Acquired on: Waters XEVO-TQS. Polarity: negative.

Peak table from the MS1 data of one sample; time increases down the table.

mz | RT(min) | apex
340.645 | 11.79 | 2.8e6
313.118 | 11.79 | 2.6e6
269.010 | 11.79 | 2.5e6
297.690 | 11.79 | 2.4e6
285.207 | 11.79 | 2.3e6
264.849 | 11.79 | 2.0e6
297.306 | 11.83 | 6.5e6
297.498 | 11.83 | 3.7e6
209.728 | 11.83 | 3.6e6
209.664 | 11.83 | 2.8e6
285.079 | 11.83 | 2.5e6
281.365 | 11.83 | 2.4e6
451.710 | 11.83 | 2.2e6
298.330 | 11.83 | 2.1e6
477.699 | 11.88 | 6.1e6
209.984 | 11.88 | 3.3e6
119.073 | 11.88 | 3.1e6
209.600 | 11.88 | 2.8e6
227.014 | 11.88 | 2.8e6
156.783 | 11.88 | 2.0e6
296.730 | 11.92 | 7.5e6
311.710 | 11.92 | 4.9e6
339.749 | 11.92 | 3.9e6
327.010 | 11.92 | 3.3e6
340.773 | 11.92 | 3.1e6
253.005 | 11.92 | 3.0e6
341.349 | 11.92 | 3.0e6
156.975 | 11.92 | 2.8e6
632.284 | 11.92 | 2.7e6
280.789 | 11.92 | 2.3e6
298.138 | 11.92 | 2.0e6
477.635 | 11.96 | 3.5e6
209.856 | 11.96 | 2.7e6
266.897 | 11.96 | 2.5e6
146.731 | 11.96 | 2.2e6
118.689 | 11.96 | 1.9e6
172.724 | 11.96 | 1.6e6
297.562 | 12.01 | 4.7e6
327.202 | 12.01 | 3.8e6
62.283 | 12.01 | 3.3e6
172.980 | 12.01 | 2.2e6
227.078 | 12.01 | 2.2e6
341.413 | 12.01 | 2.1e6
632.348 | 12.01 | 1.7e6
421.368 | 12.01 | 1.6e6
311.902 | 12.05 | 5.8e6
340.261 | 12.05 | 4.5e6
451.518 | 12.05 | 4.2e6
339.813 | 12.05 | 3.6e6
268.754 | 12.05 | 3.2e6
267.025 | 12.05 | 3.1e6
157.103 | 12.05 | 3.0e6
227.142 | 12.05 | 2.4e6
336.932 | 12.05 | 2.4e6
297.818 | 12.05 | 2.4e6
340.901 | 12.05 | 1.9e6
267.154 | 12.05 | 1.9e6
297.882 | 12.05 | 1.7e6
312.734 | 12.10 | 3.5e6
179.959 | 12.10 | 2.8e6
312.670 | 12.10 | 2.0e6
340.325 | 12.14 | 4.1e6
327.138 | 12.14 | 3.6e6
76.945 | 12.14 | 2.4e6
312.862 | 12.14 | 2.3e6
340.965 | 12.14 | 2.1e6
264.913 | 12.14 | 2.1e6
421.240 | 12.14 | 2.0e6
632.220 | 12.14 | 1.6e6
324.449 | 12.18 | 3.3e6
268.882 | 12.18 | 2.7e6
479.619 | 12.18 | 2.7e6
312.798 | 12.18 | 2.4e6
340.517 | 12.23 | 4.4e6
266.833 | 12.23 | 2.7e6
327.458 | 12.23 | 2.6e6
421.047 | 12.23 | 2.1e6
311.646 | 12.27 | 5.8e6
147.179 | 12.27 | 2.4e6
337.060 | 12.27 | 2.3e6
125.476 | 12.27 | 2.2e6
256.655 | 12.27 | 2.0e6
339.621 | 12.32 | 4.4e6
256.590 | 12.32 | 3.9e6
327.330 | 12.32 | 3.1e6
281.430 | 12.32 | 2.9e6
267.089 | 12.32 | 2.6e6
280.725 | 12.32 | 2.1e6
340.837 | 12.32 | 2.0e6
340.453 | 12.36 | 5.1e6
179.767 | 12.36 | 3.5e6
146.731 | 12.36 | 3.0e6
180.023 | 12.36 | 2.9e6
253.197 | 12.36 | 2.6e6
269.330 | 12.36 | 2.2e6
398.707 | 12.36 | 1.8e6
341.157 | 12.40 | 2.4e6
95.192 | 12.40 | 2.3e6
158.832 | 12.40 | 2.0e6
241.226 | 12.40 | 1.9e6
632.668 | 12.40 | 1.7e6
327.074 | 12.45 | 3.1e6
146.539 | 12.45 | 2.0e6
212.929 | 12.45 | 1.9e6
325.985 | 12.49 | 7.2e6
146.475 | 12.49 | 2.3e6
180.215 | 12.49 | 2.0e6
398.963 | 12.49 | 1.7e6
576.404 | 12.54 | 3.2e6
327.394 | 12.54 | 3.0e6
268.946 | 12.54 | 2.5e6
341.221 | 12.54 | 2.5e6
118.881 | 12.54 | 2.0e6
119.137 | 12.54 | 1.8e6
240.970 | 12.58 | 2.9e6
269.138 | 12.58 | 2.7e6
313.374 | 12.58 | 2.3e6
158.768 | 12.58 | 2.0e6
157.103 | 12.58 | 1.9e6
198.909 | 12.58 | 1.8e6
451.838 | 12.58 | 1.6e6
297.626 | 12.58 | 1.6e6
299.034 | 12.62 | 2.2e6
420.791 | 12.62 | 1.9e6
159.024 | 12.62 | 1.8e6
156.847 | 12.62 | 1.6e6
254.542 | 12.67 | 6.6e6
266.641 | 12.67 | 2.3e6
125.412 | 12.67 | 2.1e6
285.143 | 12.67 | 1.8e6
339.941 | 12.71 | 4.6e6
282.518 | 12.71 | 2.0e6
341.029 | 12.71 | 1.6e6
160.944 | 12.71 | 1.3e6
179.703 | 12.75 | 2.6e6
326.754 | 12.75 | 2.4e6
269.394 | 12.75 | 2.0e6
240.906 | 12.80 | 2.3e6
76.881 | 12.80 | 2.0e6
256.655 | 12.84 | 2.5e6
252.813 | 12.84 | 2.4e6
253.069 | 12.84 | 2.3e6
227.078 | 12.84 | 2.2e6
269.266 | 12.84 | 2.0e6
313.054 | 12.84 | 1.6e6
313.118 | 12.89 | 3.2e6
269.202 | 12.89 | 2.7e6
281.365 | 12.89 | 2.5e6
281.173 | 12.89 | 2.3e6
172.980 | 12.89 | 2.0e6
296.474 | 12.89 | 1.9e6
420.663 | 12.89 | 1.5e6
156.911 | 12.93 | 2.5e6
632.476 | 12.93 | 2.1e6
269.330 | 12.93 | 2.0e6
172.532 | 12.93 | 1.9e6
281.045 | 12.97 | 3.0e6
226.886 | 12.97 | 1.8e6
266.897 | 13.02 | 2.6e6
252.749 | 13.02 | 2.5e6
160.816 | 13.02 | 2.4e6
227.206 | 13.02 | 2.4e6
119.137 | 13.02 | 1.7e6
326.561 | 13.06 | 2.6e6
241.098 | 13.11 | 2.0e6
158.960 | 13.11 | 1.9e6
421.176 | 13.11 | 1.8e6
312.990 | 13.15 | 3.1e6
146.667 | 13.15 | 2.5e6
268.818 | 13.15 | 2.1e6
420.855 | 13.15 | 2.0e6
212.609 | 13.15 | 1.9e6
158.832 | 13.19 | 2.1e6
285.335 | 13.19 | 2.1e6
167.667 | 13.19 | 2.1e6
146.603 | 13.24 | 2.6e6
327.138 | 13.24 | 2.3e6
269.138 | 13.24 | 2.2e6
284.694 | 13.24 | 1.9e6
326.754 | 13.24 | 1.9e6
364.971 | 13.24 | 1.7e6
61.451 | 13.28 | 3.7e6
147.179 | 13.28 | 2.4e6
397.234 | 13.28 | 2.0e6
266.961 | 13.28 | 1.8e6
179.575 | 13.33 | 2.2e6
284.758 | 13.33 | 1.8e6
312.670 | 13.33 | 1.7e6
269.010 | 13.37 | 2.8e6
338.468 | 13.37 | 2.2e6
451.646 | 13.37 | 1.9e6
268.690 | 13.37 | 1.8e6
324.449 | 13.41 | 3.1e6
280.981 | 13.41 | 2.9e6
298.970 | 13.41 | 2.3e6
253.069 | 13.41 | 2.1e6
253.133 | 13.46 | 3.0e6
157.167 | 13.46 | 2.8e6
422.008 | 13.46 | 2.4e6
253.197 | 13.46 | 2.2e6
